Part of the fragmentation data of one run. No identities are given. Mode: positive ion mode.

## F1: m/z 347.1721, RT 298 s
107.0531 ; intensité 3
109.0316 ; intensité 2
119.0572 ; intensité 3
121.0702 ; intensité 2
131.0537 ; intensité 3
133.0730 ; intensité 3
136.8916 ; intensité 2
143.0642 ; intensité 3
145.0740 ; intensité 3
149.0724 ; intensité 3
159.0553 ; intensité 2
187.0927 ; intensité 2
204.9209 ; intensité 2
262.0989 ; intensité 3
290.0990 ; intensité 2
291.1063 ; intensité 15
345.2273 ; intensité 2
347.1725 ; intensité 100

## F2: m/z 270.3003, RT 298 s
84.9264 ; intensité 1
102.0948 ; intensité 1
132.9005 ; intensité 1
142.0504 ; intensité 1
156.1503 ; intensité 1
156.8669 ; intensité 1
157.0738 ; intensité 1
158.1638 ; intensité 6
159.0901 ; intensité 1
159.1688 ; intensité 1
161.0724 ; intensité 1
170.0834 ; intensité 1
184.1836 ; intensité 2
186.1988 ; intensité 22
187.2032 ; intensité 4
188.8940 ; intensité 1
213.1460 ; intensité 1
270.3004 ; intensité 100

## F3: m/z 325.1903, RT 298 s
84.9243 ; intensité 3
95.0538 ; intensité 3
102.9424 ; intensité 4
111.0114 ; intensité 11
135.0137 ; intensité 6
138.9955 ; intensité 4
153.0287 ; intensité 29
181.0275 ; intensité 4
181.0993 ; intensité 9
191.0835 ; intensité 19
209.0978 ; intensité 100
210.1000 ; intensité 15
237.0932 ; intensité 19
238.0979 ; intensité 7
250.9292 ; intensité 4
251.1094 ; intensité 4
280.9169 ; intensité 4
323.1494 ; intensité 7

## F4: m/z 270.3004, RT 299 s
102.0573 ; intensité 1
102.0945 ; intensité 1
115.9704 ; intensité 1
130.9776 ; intensité 1
131.0551 ; intensité 1
132.8995 ; intensité 1
143.0616 ; intensité 1
156.1505 ; intensité 2
157.0727 ; intensité 1
158.1645 ; intensité 18
159.0883 ; intensité 1
159.1649 ; intensité 1
161.1152 ; intensité 1
184.1816 ; intensité 2
186.1984 ; intensité 13
187.2009 ; intensité 2
206.9156 ; intensité 1
270.3000 ; intensité 100

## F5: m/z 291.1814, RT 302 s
161.0726 ; intensité 3
203.0846 ; intensité 2
233.1363 ; intensité 25
234.1402 ; intensité 3
249.1680 ; intensité 100
250.1704 ; intensité 18
291.1830 ; intensité 3

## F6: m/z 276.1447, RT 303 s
84.9247 ; intensité 3
146.0324 ; intensité 13
147.0363 ; intensité 2
160.0521 ; intensité 3
172.0529 ; intensité 3
186.0670 ; intensité 3
202.1018 ; intensité 27
203.1095 ; intensité 9
204.1097 ; intensité 3
212.9228 ; intensité 2
220.0771 ; intensité 8
246.0930 ; intensité 10
256.2470 ; intensité 3
260.1131 ; intensité 45
261.1185 ; intensité 31
262.1234 ; intensité 5
274.2554 ; intensité 6
276.1448 ; intensité 100

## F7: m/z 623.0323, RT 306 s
269.9232 ; intensité 5
289.9312 ; intensité 5
331.9435 ; intensité 9
351.9475 ; intensité 5
393.9625 ; intensité 18
413.9690 ; intensité 10
415.9629 ; intensité 10
455.9820 ; intensité 14
457.9776 ; intensité 6
475.9904 ; intensité 16
477.9857 ; intensité 28
540.0034 ; intensité 75
541.0043 ; intensité 9
558.0156 ; intensité 24
623.0316 ; intensité 100

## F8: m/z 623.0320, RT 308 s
289.9295 ; intensité 4
329.9498 ; intensité 4
331.9430 ; intensité 7
333.9368 ; intensité 3
351.9499 ; intensité 5
393.9625 ; intensité 20
395.9604 ; intensité 4
413.9704 ; intensité 11
415.9672 ; intensité 10
455.9809 ; intensité 13
457.9796 ; intensité 4
475.9886 ; intensité 18
477.9841 ; intensité 29
478.9863 ; intensité 4
540.0040 ; intensité 76
541.0053 ; intensité 9
558.0165 ; intensité 27
623.0322 ; intensité 100

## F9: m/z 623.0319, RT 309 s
269.9203 ; intensité 4
289.9306 ; intensité 5
311.9354 ; intensité 4
331.9431 ; intensité 8
351.9500 ; intensité 6
353.9445 ; intensité 4
373.9534 ; intensité 4
393.9615 ; intensité 17
413.9699 ; intensité 10
415.9664 ; intensité 12
455.9814 ; intensité 15
457.9789 ; intensité 6
475.9893 ; intensité 19
477.9836 ; intensité 30
540.0033 ; intensité 77
541.0081 ; intensité 10
558.0143 ; intensité 25
623.0322 ; intensité 100

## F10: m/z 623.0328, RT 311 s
269.9211 ; intensité 4
289.9299 ; intensité 6
311.9353 ; intensité 4
331.9426 ; intensité 8
351.9495 ; intensité 7
373.9592 ; intensité 5
393.9615 ; intensité 21
413.9703 ; intensité 11
415.9635 ; intensité 9
455.9828 ; intensité 16
457.9788 ; intensité 5
475.9888 ; intensité 16
477.9848 ; intensité 31
478.9840 ; intensité 4
540.0042 ; intensité 84
541.0063 ; intensité 9
558.0154 ; intensité 27
623.0324 ; intensité 100

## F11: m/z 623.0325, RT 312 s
287.9340 ; intensité 4
289.9294 ; intensité 6
291.9231 ; intensité 4
331.9434 ; intensité 10
351.9488 ; intensité 8
373.9557 ; intensité 4
393.9637 ; intensité 17
395.9569 ; intensité 4
413.9694 ; intensité 11
415.9640 ; intensité 10
455.9833 ; intensité 16
457.9788 ; intensité 5
475.9886 ; intensité 16
477.9844 ; intensité 29
540.0039 ; intensité 75
541.0074 ; intensité 8
558.0148 ; intensité 25
623.0326 ; intensité 100

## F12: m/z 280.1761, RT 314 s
109.0694 ; intensité 4
150.0639 ; intensité 12
151.0701 ; intensité 2
152.0799 ; intensité 5
153.0274 ; intensité 2
182.0958 ; intensité 2
194.0594 ; intensité 4
195.0670 ; intensité 14
224.1093 ; intensité 100
225.1125 ; intensité 10
280.1765 ; intensité 54

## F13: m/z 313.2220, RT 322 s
91.0186 ; intensité 6
105.0372 ; intensité 11
109.0326 ; intensité 6
109.0664 ; intensité 5
119.0579 ; intensité 5
120.0602 ; intensité 6
133.0740 ; intensité 9
145.0194 ; intensité 6
158.9013 ; intensité 6
165.0667 ; intensité 5
184.0925 ; intensité 5
201.0683 ; intensité 4
220.9454 ; intensité 4
228.9595 ; intensité 4
239.1227 ; intensité 4
243.1195 ; intensité 7
251.1569 ; intensité 5
313.2232 ; intensité 100

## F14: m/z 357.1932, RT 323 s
90.9430 ; intensité 24
93.0353 ; intensité 20
105.0378 ; intensité 48
141.0405 ; intensité 18
145.0775 ; intensité 22
155.1022 ; intensité 19
194.8815 ; intensité 24
220.1146 ; intensité 40
232.9532 ; intensité 27
240.8968 ; intensité 20
355.1821 ; intensité 43
357.1924 ; intensité 100

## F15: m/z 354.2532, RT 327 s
109.0710 ; intensité 11
119.0550 ; intensité 12
121.0714 ; intensité 9
136.0844 ; intensité 10
137.0671 ; intensité 17
154.0954 ; intensité 21
164.0797 ; intensité 8
165.0653 ; intensité 37
182.0949 ; intensité 100
183.0971 ; intensité 17
200.1071 ; intensité 84
201.1105 ; intensité 7
206.0965 ; intensité 7
214.8960 ; intensité 7
224.1095 ; intensité 14
294.2284 ; intensité 11
312.2422 ; intensité 44
313.2436 ; intensité 8

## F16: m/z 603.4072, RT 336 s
188.8944 ; intensité 2
262.9049 ; intensité 2
325.2027 ; intensité 18
326.2050 ; intensité 6
365.1248 ; intensité 3
366.1254 ; intensité 3
405.1969 ; intensité 2
603.4081 ; intensité 100

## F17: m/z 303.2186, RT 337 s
93.0348 ; intensité 55
95.0140 ; intensité 43
95.0510 ; intensité 48
105.0370 ; intensité 59
107.0534 ; intensité 95
109.0336 ; intensité 63
119.0548 ; intensité 57
121.0713 ; intensité 57
133.0720 ; intensité 51
135.0881 ; intensité 53
145.0740 ; intensité 69
147.0901 ; intensité 44
149.0696 ; intensité 41
159.0895 ; intensité 53
163.0869 ; intensité 100
175.0874 ; intensité 57
285.2064 ; intensité 51
303.2186 ; intensité 69

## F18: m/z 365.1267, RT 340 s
95.0510 ; intensité 6
147.0927 ; intensité 6
151.0847 ; intensité 7
163.0536 ; intensité 7
167.0443 ; intensité 5
170.0882 ; intensité 6
177.0673 ; intensité 5
209.0508 ; intensité 6
243.0825 ; intensité 14
325.1888 ; intensité 6
365.1281 ; intensité 100

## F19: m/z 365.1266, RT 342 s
90.9434 ; intensité 6
93.0327 ; intensité 5
147.0893 ; intensité 6
188.8947 ; intensité 6
210.8641 ; intensité 5
243.0827 ; intensité 14
365.1257 ; intensité 100

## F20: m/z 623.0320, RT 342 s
289.9316 ; intensité 4
331.9417 ; intensité 7
333.9367 ; intensité 4
351.9483 ; intensité 6
393.9612 ; intensité 13
413.9687 ; intensité 9
415.9662 ; intensité 10
455.9824 ; intensité 12
475.9888 ; intensité 13
477.9851 ; intensité 31
540.0038 ; intensité 75
541.0052 ; intensité 8
558.0159 ; intensité 28
559.0140 ; intensité 4
623.0318 ; intensité 100

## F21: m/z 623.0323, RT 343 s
289.9303 ; intensité 6
329.9464 ; intensité 4
331.9415 ; intensité 10
333.9385 ; intensité 5
351.9475 ; intensité 7
393.9612 ; intensité 18
395.9569 ; intensité 5
413.9689 ; intensité 12
415.9631 ; intensité 9
455.9811 ; intensité 14
457.9787 ; intensité 6
475.9894 ; intensité 19
477.9847 ; intensité 30
540.0038 ; intensité 88
541.0065 ; intensité 10
558.0150 ; intensité 28
623.0318 ; intensité 100

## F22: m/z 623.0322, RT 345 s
125.9624 ; intensité 4
289.9306 ; intensité 4
290.9131 ; intensité 6
331.9423 ; intensité 11
351.9502 ; intensité 6
353.9476 ; intensité 4
393.9611 ; intensité 18
413.9696 ; intensité 11
415.9655 ; intensité 13
455.9825 ; intensité 16
457.9802 ; intensité 5
475.9890 ; intensité 21
477.9850 ; intensité 36
540.0038 ; intensité 79
541.0064 ; intensité 10
558.0148 ; intensité 29
623.0325 ; intensité 100

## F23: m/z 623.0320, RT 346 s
154.9837 ; intensité 4
252.9709 ; intensité 4
289.9285 ; intensité 6
290.9135 ; intensité 5
291.9277 ; intensité 4
331.9431 ; intensité 10
351.9491 ; intensité 6
393.9648 ; intensité 18
413.9692 ; intensité 12
415.9625 ; intensité 9
455.9826 ; intensité 16
457.9776 ; intensité 6
475.9886 ; intensité 18
477.9844 ; intensité 28
540.0040 ; intensité 84
541.0071 ; intensité 9
558.0156 ; intensité 25
623.0317 ; intensité 100

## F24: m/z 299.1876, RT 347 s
105.0365 ; intensité 74
109.0345 ; intensité 56
109.0670 ; intensité 63
133.0710 ; intensité 81
137.0681 ; intensité 47
143.0580 ; intensité 68
145.0736 ; intensité 48
157.0779 ; intensité 68
159.0538 ; intensité 52
161.1066 ; intensité 65
171.0900 ; intensité 86
173.1103 ; intensité 63
175.0878 ; intensité 51
186.2003 ; intensité 100
195.0927 ; intensité 48
255.2708 ; intensité 59
281.1761 ; intensité 70
299.1899 ; intensité 63

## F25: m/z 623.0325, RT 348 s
289.9295 ; intensité 6
331.9421 ; intensité 7
333.9390 ; intensité 5
351.9512 ; intensité 9
353.9470 ; intensité 4
393.9632 ; intensité 19
395.9553 ; intensité 4
413.9705 ; intensité 10
415.9648 ; intensité 10
455.9823 ; intensité 17
457.9811 ; intensité 6
475.9865 ; intensité 17
477.9852 ; intensité 32
540.0035 ; intensité 83
541.0095 ; intensité 8
558.0145 ; intensité 28
623.0328 ; intensité 100

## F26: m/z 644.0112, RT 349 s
194.9777 ; intensité 6
256.9424 ; intensité 6
280.2461 ; intensité 9
304.8969 ; intensité 9
325.2021 ; intensité 100
326.2062 ; intensité 25
327.2210 ; intensité 11
339.1906 ; intensité 8
340.1896 ; intensité 6
341.1936 ; intensité 14
342.1989 ; intensité 10
343.2151 ; intensité 9
379.1303 ; intensité 6
502.4996 ; intensité 6
518.4962 ; intensité 5
520.5054 ; intensité 5
601.2924 ; intensité 17
644.0085 ; intensité 10

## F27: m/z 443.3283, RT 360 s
104.0733 ; intensité 2
121.0706 ; intensité 2
162.8954 ; intensité 2
189.0721 ; intensité 1
220.9153 ; intensité 2
232.9103 ; intensité 2
348.0098 ; intensité 2
355.1537 ; intensité 1
373.1577 ; intensité 2
441.3130 ; intensité 39
443.3285 ; intensité 100

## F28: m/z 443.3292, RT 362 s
144.9016 ; intensité 1
236.9053 ; intensité 1
383.2154 ; intensité 1
441.3113 ; intensité 28
443.3277 ; intensité 100

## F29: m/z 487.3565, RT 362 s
81.0317 ; intensité 1
390.2650 ; intensité 1
485.3412 ; intensité 30
487.3568 ; intensité 100

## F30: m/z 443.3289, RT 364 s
441.3126 ; intensité 12
443.3286 ; intensité 100

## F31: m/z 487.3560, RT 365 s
485.3406 ; intensité 11
487.3562 ; intensité 100

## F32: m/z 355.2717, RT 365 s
194.9383 ; intensité 3
220.9137 ; intensité 3
221.0971 ; intensité 2
282.9118 ; intensité 2
353.2544 ; intensité 8
355.2712 ; intensité 100

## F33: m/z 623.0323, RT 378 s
289.9286 ; intensité 5
291.9245 ; intensité 4
331.9418 ; intensité 10
351.9499 ; intensité 7
393.9624 ; intensité 17
413.9696 ; intensité 9
415.9641 ; intensité 10
455.9817 ; intensité 14
457.9775 ; intensité 6
475.9894 ; intensité 17
477.9850 ; intensité 34
540.0040 ; intensité 81
541.0038 ; intensité 8
558.0153 ; intensité 25
619.4406 ; intensité 17
620.4416 ; intensité 28
621.4457 ; intensité 9
623.0319 ; intensité 100

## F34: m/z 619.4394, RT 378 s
269.9231 ; intensité 3
289.9296 ; intensité 5
331.9402 ; intensité 8
351.9484 ; intensité 5
353.9449 ; intensité 4
373.9560 ; intensité 3
393.9631 ; intensité 15
395.9582 ; intensité 3
413.9657 ; intensité 10
415.9638 ; intensité 8
455.9807 ; intensité 10
457.9777 ; intensité 5
475.9876 ; intensité 16
477.9851 ; intensité 27
540.0034 ; intensité 69
541.0071 ; intensité 7
558.0153 ; intensité 18
619.4386 ; intensité 100

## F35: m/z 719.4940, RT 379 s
649.4584 ; intensité 1
719.4947 ; intensité 100

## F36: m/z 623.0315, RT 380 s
291.9257 ; intensité 5
331.9425 ; intensité 9
351.9483 ; intensité 9
393.9622 ; intensité 21
395.9564 ; intensité 4
413.9707 ; intensité 10
415.9652 ; intensité 12
455.9822 ; intensité 16
457.9779 ; intensité 5
475.9889 ; intensité 20
477.9840 ; intensité 36
540.0039 ; intensité 88
541.0087 ; intensité 7
558.0154 ; intensité 30
619.4385 ; intensité 28
620.4424 ; intensité 42
621.4456 ; intensité 15
623.0312 ; intensité 100

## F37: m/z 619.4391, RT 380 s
289.9282 ; intensité 3
290.9156 ; intensité 2
331.9426 ; intensité 4
333.9368 ; intensité 2
351.9501 ; intensité 6
353.9456 ; intensité 2
373.9535 ; intensité 2
393.9629 ; intensité 10
413.9684 ; intensité 8
415.9662 ; intensité 6
455.9801 ; intensité 9
457.9780 ; intensité 2
475.9866 ; intensité 9
477.9858 ; intensité 18
540.0034 ; intensité 47
541.0095 ; intensité 5
558.0139 ; intensité 19
619.4390 ; intensité 100

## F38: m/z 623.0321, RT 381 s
289.9287 ; intensité 5
331.9447 ; intensité 10
351.9497 ; intensité 7
393.9627 ; intensité 18
413.9695 ; intensité 10
415.9665 ; intensité 12
455.9818 ; intensité 13
457.9793 ; intensité 5
475.9907 ; intensité 18
477.9849 ; intensité 28
478.9820 ; intensité 4
540.0033 ; intensité 81
541.0092 ; intensité 9
558.0163 ; intensité 25
619.4401 ; intensité 36
620.4442 ; intensité 44
621.4457 ; intensité 13
623.0318 ; intensité 100

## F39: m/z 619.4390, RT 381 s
125.9627 ; intensité 2
269.9236 ; intensité 3
289.9276 ; intensité 2
331.9423 ; intensité 3
351.9500 ; intensité 4
353.9457 ; intensité 2
393.9625 ; intensité 8
395.9583 ; intensité 3
413.9707 ; intensité 4
415.9657 ; intensité 6
455.9800 ; intensité 8
457.9767 ; intensité 3
475.9886 ; intensité 9
477.9838 ; intensité 18
540.0035 ; intensité 48
541.0053 ; intensité 4
558.0153 ; intensité 14
619.4389 ; intensité 100

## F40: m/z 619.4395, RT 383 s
269.9211 ; intensité 3
289.9284 ; intensité 4
331.9405 ; intensité 7
333.9390 ; intensité 3
351.9481 ; intensité 5
353.9463 ; intensité 3
373.9580 ; intensité 3
393.9630 ; intensité 14
413.9666 ; intensité 8
415.9634 ; intensité 8
455.9819 ; intensité 11
457.9803 ; intensité 5
475.9878 ; intensité 16
477.9833 ; intensité 29
540.0045 ; intensité 61
541.0040 ; intensité 4
558.0156 ; intensité 20
619.4392 ; intensité 100

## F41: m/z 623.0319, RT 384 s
289.9297 ; intensité 6
331.9413 ; intensité 7
351.9494 ; intensité 5
353.9473 ; intensité 4
393.9617 ; intensité 16
413.9693 ; intensité 10
415.9650 ; intensité 10
455.9844 ; intensité 12
457.9791 ; intensité 5
475.9887 ; intensité 18
477.9850 ; intensité 29
540.0046 ; intensité 82
541.0048 ; intensité 10
558.0145 ; intensité 25
619.4397 ; intensité 16
620.4445 ; intensité 25
621.4453 ; intensité 6
623.0320 ; intensité 100

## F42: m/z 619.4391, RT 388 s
289.9291 ; intensité 6
291.9247 ; intensité 4
329.9467 ; intensité 4
331.9427 ; intensité 10
351.9500 ; intensité 9
353.9432 ; intensité 4
393.9618 ; intensité 22
413.9686 ; intensité 13
415.9644 ; intensité 11
455.9838 ; intensité 17
457.9810 ; intensité 5
475.9898 ; intensité 19
477.9847 ; intensité 40
478.9862 ; intensité 4
540.0038 ; intensité 97
541.0025 ; intensité 10
558.0165 ; intensité 31
619.4388 ; intensité 100

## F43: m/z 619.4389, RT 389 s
289.9282 ; intensité 3
331.9434 ; intensité 6
349.9520 ; intensité 3
351.9506 ; intensité 5
353.9444 ; intensité 3
373.9565 ; intensité 2
393.9624 ; intensité 13
413.9714 ; intensité 7
415.9638 ; intensité 8
455.9818 ; intensité 9
457.9767 ; intensité 3
475.9901 ; intensité 11
477.9845 ; intensité 20
540.0035 ; intensité 60
541.0067 ; intensité 7
558.0144 ; intensité 19
617.4216 ; intensité 3
619.4393 ; intensité 100

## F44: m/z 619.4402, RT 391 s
269.9211 ; intensité 3
289.9305 ; intensité 4
331.9425 ; intensité 6
351.9462 ; intensité 3
353.9489 ; intensité 3
373.9579 ; intensité 3
393.9645 ; intensité 11
413.9698 ; intensité 10
415.9657 ; intensité 8
455.9819 ; intensité 13
457.9777 ; intensité 4
475.9891 ; intensité 12
477.9855 ; intensité 25
540.0041 ; intensité 63
541.0084 ; intensité 7
558.0174 ; intensité 21
617.4223 ; intensité 12
619.4390 ; intensité 100

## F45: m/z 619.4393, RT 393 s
269.9217 ; intensité 3
289.9294 ; intensité 4
331.9407 ; intensité 7
351.9464 ; intensité 5
373.9499 ; intensité 3
393.9613 ; intensité 12
413.9673 ; intensité 8
415.9662 ; intensité 13
455.9834 ; intensité 16
457.9763 ; intensité 3
475.9906 ; intensité 14
477.9846 ; intensité 26
478.9866 ; intensité 3
540.0038 ; intensité 73
541.0078 ; intensité 7
558.0140 ; intensité 26
617.4217 ; intensité 23
619.4394 ; intensité 100

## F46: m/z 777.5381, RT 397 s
777.5375 ; intensité 100

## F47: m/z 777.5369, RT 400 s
777.4110 ; intensité 1
777.5373 ; intensité 100

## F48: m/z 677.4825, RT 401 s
128.9229 ; intensité 1
194.9148 ; intensité 1
200.9305 ; intensité 1
339.1805 ; intensité 1
355.1764 ; intensité 1
355.2678 ; intensité 1
357.1601 ; intensité 1
358.1977 ; intensité 1
359.2169 ; intensité 1
392.8640 ; intensité 1
408.8548 ; intensité 1
514.8095 ; intensité 1
669.7074 ; intensité 1
675.4035 ; intensité 1
677.4825 ; intensité 100

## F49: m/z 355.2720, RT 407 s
80.9118 ; intensité 3
90.9398 ; intensité 6
230.1237 ; intensité 3
238.9101 ; intensité 4
242.0975 ; intensité 3
248.8972 ; intensité 5
259.0975 ; intensité 3
355.2723 ; intensité 100

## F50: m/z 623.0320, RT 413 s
287.9362 ; intensité 5
289.9297 ; intensité 4
291.9236 ; intensité 4
331.9431 ; intensité 10
351.9514 ; intensité 8
393.9624 ; intensité 19
395.9604 ; intensité 4
413.9702 ; intensité 13
415.9653 ; intensité 10
455.9820 ; intensité 18
457.9801 ; intensité 4
475.9893 ; intensité 18
477.9848 ; intensité 34
540.0037 ; intensité 82
541.0056 ; intensité 10
558.0151 ; intensité 28
559.0159 ; intensité 4
623.0317 ; intensité 100

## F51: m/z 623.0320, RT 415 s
269.9210 ; intensité 5
289.9294 ; intensité 5
290.9125 ; intensité 4
331.9435 ; intensité 10
351.9501 ; intensité 8
353.9456 ; intensité 4
373.9539 ; intensité 4
393.9610 ; intensité 17
413.9698 ; intensité 12
415.9674 ; intensité 9
455.9829 ; intensité 17
457.9789 ; intensité 5
475.9874 ; intensité 18
477.9850 ; intensité 31
540.0032 ; intensité 82
541.0077 ; intensité 7
558.0149 ; intensité 29
623.0316 ; intensité 100

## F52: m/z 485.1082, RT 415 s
128.9231 ; intensité 5
225.0570 ; intensité 3
230.8864 ; intensité 3
485.1085 ; intensité 100

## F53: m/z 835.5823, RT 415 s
153.1042 ; intensité 1
679.3950 ; intensité 2
835.5825 ; intensité 100

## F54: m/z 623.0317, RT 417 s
125.9617 ; intensité 4
289.9282 ; intensité 4
290.9121 ; intensité 5
331.9414 ; intensité 12
333.9362 ; intensité 4
351.9484 ; intensité 6
373.9549 ; intensité 4
393.9632 ; intensité 20
413.9696 ; intensité 13
415.9644 ; intensité 10
455.9816 ; intensité 18
457.9760 ; intensité 6
475.9891 ; intensité 21
477.9846 ; intensité 37
540.0032 ; intensité 91
541.0087 ; intensité 11
558.0125 ; intensité 27
623.0305 ; intensité 100

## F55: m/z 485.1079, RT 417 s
485.1074 ; intensité 100
485.3533 ; intensité 3

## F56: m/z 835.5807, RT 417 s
355.1848 ; intensité 1
835.5808 ; intensité 100

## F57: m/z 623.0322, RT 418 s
289.9283 ; intensité 5
290.9151 ; intensité 4
331.9420 ; intensité 11
351.9510 ; intensité 7
352.9341 ; intensité 4
353.9469 ; intensité 4
393.9626 ; intensité 16
413.9698 ; intensité 11
415.9659 ; intensité 15
455.9833 ; intensité 14
457.9813 ; intensité 6
475.9891 ; intensité 18
477.9846 ; intensité 32
478.9843 ; intensité 4
540.0043 ; intensité 80
541.0081 ; intensité 10
558.0150 ; intensité 26
623.0317 ; intensité 100

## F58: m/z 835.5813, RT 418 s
226.9359 ; intensité 1
835.5805 ; intensité 100

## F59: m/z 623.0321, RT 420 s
269.9230 ; intensité 4
289.9286 ; intensité 5
291.9268 ; intensité 4
331.9435 ; intensité 13
351.9509 ; intensité 6
353.9445 ; intensité 4
393.9626 ; intensité 20
395.9589 ; intensité 4
413.9686 ; intensité 16
415.9653 ; intensité 12
455.9807 ; intensité 17
457.9796 ; intensité 5
475.9903 ; intensité 22
477.9852 ; intensité 31
540.0044 ; intensité 83
541.0032 ; intensité 11
558.0162 ; intensité 25
623.0316 ; intensité 100

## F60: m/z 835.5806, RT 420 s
834.4572 ; intensité 1
835.3330 ; intensité 1
835.4265 ; intensité 1
835.5806 ; intensité 100

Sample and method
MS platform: maXis
Run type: blank
Method: C18 reverse phase, ESI positive, maXis
Study: Sarcophyton coral samples from Palau
Tags: coral
